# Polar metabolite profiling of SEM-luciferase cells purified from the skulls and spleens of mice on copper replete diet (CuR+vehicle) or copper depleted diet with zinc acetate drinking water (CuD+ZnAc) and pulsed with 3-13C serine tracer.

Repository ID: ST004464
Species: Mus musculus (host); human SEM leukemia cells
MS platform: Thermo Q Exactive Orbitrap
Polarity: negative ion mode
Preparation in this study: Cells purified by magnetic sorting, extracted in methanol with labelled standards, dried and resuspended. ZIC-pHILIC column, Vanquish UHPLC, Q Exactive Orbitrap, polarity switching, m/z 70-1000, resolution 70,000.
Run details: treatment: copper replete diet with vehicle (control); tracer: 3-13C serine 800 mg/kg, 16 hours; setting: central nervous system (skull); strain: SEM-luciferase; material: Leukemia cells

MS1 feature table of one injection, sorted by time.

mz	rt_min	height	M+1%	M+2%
103.040	4.49	3.0e6	-	-
120.999	4.51	3.3e6	-	-
198.015	4.51	2.0e6	-	-
94.981	4.53	4.2e6	-	-
247.978	4.53	1.8e6	-	-
257.960	4.55	4.5e6	-	-
138.002	4.55	3.3e6	-	-
394.925	4.55	2.8e6	-	-
177.002	4.57	1.8e6	-	-
139.982	4.57	1.2e6	-	-
141.985	4.61	1.9e6	-	-
293.177	4.61	1.7e6	-	-
259.971	4.63	4.3e6	-	-
257.936	4.63	2.8e6	-	-
194.012	4.63	1.7e6	-	-
126.968	4.65	2.3e6	-	-
273.006	4.65	1.6e6	-	-
257.952	4.65	1.6e6	-	-
111.986	4.66	1.5e6	-	-
138.992	4.68	2.5e6	-	-
814.923	4.68	2.4e6	-	-
258.097	4.68	2.0e6	-	-
721.161	4.68	2.0e6	-	-
707.146	4.68	1.9e6	-	-
339.201	4.70	3.7e6	-	-
87.997	4.70	3.1e6	-	-
154.994	4.70	1.5e6	-	-
173.026	4.70	1.2e6	-	-
395.181	4.72	2.4e6	-	-
228.951	4.74	3.2e6	-	-
394.917	4.74	1.6e6	-	-
380.988	4.74	1.2e6	-	-
136.004	4.74	1.1e6	-	-
222.983	4.76	1.7e6	-	-
116.072	4.76	1.5e6	-	-
230.009	4.76	1.2e6	-	-
395.943	4.76	1.2e6	-	-
243.991	4.76	1.1e6	-	-
140.991	4.76	1.0e6	-	-
135.945	4.76	8.3e5	-	-
136.994	4.76	7.4e5	-	-
258.090	4.78	1.3e6	-	-
197.984	4.80	2.2e6	-	-
226.010	4.80	1.8e6	-	-
173.007	4.80	1.1e6	-	-
306.968	4.82	2.3e6	-	-
99.009	4.82	1.3e6	-	-
395.009	4.84	1.5e6	-	-
141.985	4.84	1.3e6	-	-
242.177	4.86	1.4e6	-	-
394.749	4.86	1.3e6	-	-
576.770	4.86	9.7e5	-	-
217.982	4.86	9.4e5	-	-
258.008	4.86	9.0e5	-	-
213.982	4.86	8.3e5	-	-
326.189	4.87	1.3e6	-	-
618.958	4.87	1.3e6	-	-
94.996	4.87	8.1e5	-	-
428.934	4.89	2.3e6	-	-
625.953	4.89	9.6e5	-	-
161.036	4.89	8.4e5	-	-
243.986	4.91	9.7e5	-	-
156.996	4.91	8.1e5	-	-
204.086	4.93	3.1e6	-	-
432.922	4.93	1.6e6	-	-
319.004	4.93	1.2e6	-	-
735.177	4.93	1.2e6	-	-
115.004	4.93	5.8e5	-	-
333.020	4.95	8.6e5	-	-
294.995	4.95	6.1e5	-	-
257.960	4.97	1.5e6	-	-
212.003	4.99	1.1e6	-	-
418.944	4.99	9.0e5	-	-
154.058	5.01	2.1e6	-	-
828.898	5.01	1.2e6	-	-
116.051	5.01	8.1e5	-	-
85.005	5.01	7.6e5	-	-
761.974	5.01	6.3e5	-	-
84.332	5.01	3.8e5	-	-
205.160	5.03	1.1e6	-	-
269.213	5.03	6.1e5	-	-
108.994	5.03	4.2e5	-	-
221.013	5.05	3.4e6	-	-
372.959	5.05	1.8e6	-	-
343.968	5.05	1.6e6	-	-
173.010	5.05	1.5e6	-	-
205.975	5.05	9.7e5	-	-
217.021	5.05	8.0e5	-	-
198.986	5.05	7.1e5	-	-
395.176	5.07	1.7e6	-	-
791.018	5.07	1.3e6	-	-
708.148	5.07	8.4e5	-	-
180.988	5.08	4.7e5	-	-
135.945	5.08	4.3e5	-	-
277.991	5.10	1.3e6	-	-
378.972	5.10	8.7e5	-	-
230.009	5.10	7.2e5	-	-
722.164	5.12	7.6e5	-	-
588.994	5.12	6.4e5	-	-
159.030	5.14	2.3e6	-	-
138.981	5.14	7.3e5	-	-
117.020	5.14	6.8e5	-	-
217.982	5.14	5.9e5	-	-
594.980	5.16	2.1e6	-	-
791.001	5.16	1.7e6	-	-
815.926	5.16	7.1e5	-	-
220.974	5.18	6.0e5	-	-
84.976	5.18	5.1e5	-	-
99.009	5.20	1.6e6	-	-
91.029	5.22	7.6e5	-	-
91.717	5.22	7.5e5	-	-
100.041	5.22	6.6e5	-	-
129.039	5.22	5.1e5	-	-
142.999	5.24	2.0e6	-	-
198.015	5.24	8.0e5	-	-
267.073	5.24	6.7e5	-	-
178.988	5.24	4.6e5	-	-
88.107	5.26	6.2e5	-	-
152.985	5.26	5.8e5	-	-
199.991	5.26	4.6e5	-	-
99.009	5.30	3.5e6	-	-
275.059	5.31	1.4e6	-	-
109.041	5.31	5.4e5	-	-
261.990	5.31	5.1e5	-	-
156.996	5.31	4.2e5	-	-
141.020	5.33	3.0e6	-	-
377.055	5.33	2.0e6	-	-
395.178	5.33	1.7e6	-	-
394.749	5.33	8.8e5	-	-
221.082	5.33	5.0e5	-	-
258.095	5.35	9.2e5	-	-
588.992	5.37	7.2e5	-	-
138.990	5.37	6.7e5	-	-
283.988	5.37	6.0e5	-	-
269.213	5.37	5.0e5	-	-
230.009	5.37	4.7e5	-	-
149.048	5.37	3.1e5	-	-
136.993	5.39	4.8e5	-	-
760.970	5.41	2.1e6	-	-
142.015	5.41	7.1e5	-	-
186.046	5.41	4.2e5	-	-
137.036	5.41	3.5e5	-	-
587.998	5.43	1.8e6	-	-
84.332	5.43	4.2e5	-	-
192.024	5.45	1.1e6	-	-
394.917	5.45	8.3e5	-	-
191.040	5.45	6.6e5	-	-
593.983	5.45	5.3e5	-	-
146.083	5.47	1.4e6	-	-
144.002	5.47	1.2e6	-	-
208.986	5.47	1.1e6	-	-
595.994	5.47	8.4e5	-	-
116.036	5.47	4.4e5	-	-
265.149	5.47	3.2e5	-	-
392.037	5.49	1.3e6	34	-
88.107	5.49	4.5e5	-	-
818.596	5.49	4.4e5	-	-
223.083	5.51	3.4e6	-	-
390.038	5.51	2.8e6	-	-
163.062	5.51	1.9e6	-	-
257.996	5.51	1.8e6	-	-
395.009	5.51	1.2e6	-	-
395.996	5.51	1.0e6	-	-
110.025	5.51	9.6e5	-	-
608.976	5.51	9.0e5	-	-
348.031	5.51	4.8e5	-	-
112.004	5.51	4.2e5	-	-
531.228	5.51	4.0e5	-	-
321.047	5.51	3.8e5	-	-
291.043	5.51	3.4e5	-	-
102.020	5.53	2.6e6	-	-
174.013	5.53	1.9e6	-	-
83.014	5.53	1.5e6	-	-
307.049	5.53	1.2e6	-	-
410.048	5.53	6.0e5	-	-
167.989	5.53	3.8e5	-	-
217.053	5.53	3.8e5	-	-
210.983	5.53	3.3e5	-	-
490.180	5.53	2.6e5	-	-
263.041	5.54	3.8e6	12	-
288.042	5.54	2.7e6	-	-
281.052	5.54	2.5e6	-	-
415.010	5.54	1.6e6	23	-
280.068	5.54	1.0e6	-	-
364.054	5.54	8.9e5	-	-
365.038	5.54	7.4e5	-	-
300.018	5.54	3.9e5	-	-
229.978	5.54	2.7e5	-	-
347.027	5.56	2.8e6	-	-
537.010	5.56	1.2e6	-	-
410.962	5.56	8.2e5	-	-
517.213	5.56	8.0e5	-	-
396.998	5.56	6.4e5	-	-
585.982	5.56	6.4e5	-	-
722.164	5.56	4.6e5	-	-
174.041	5.56	4.4e5	-	-
221.067	5.56	3.9e5	-	-
244.008	5.56	3.5e5	-	-
555.023	5.58	2.5e6	29	-
226.997	5.58	2.4e6	-	-
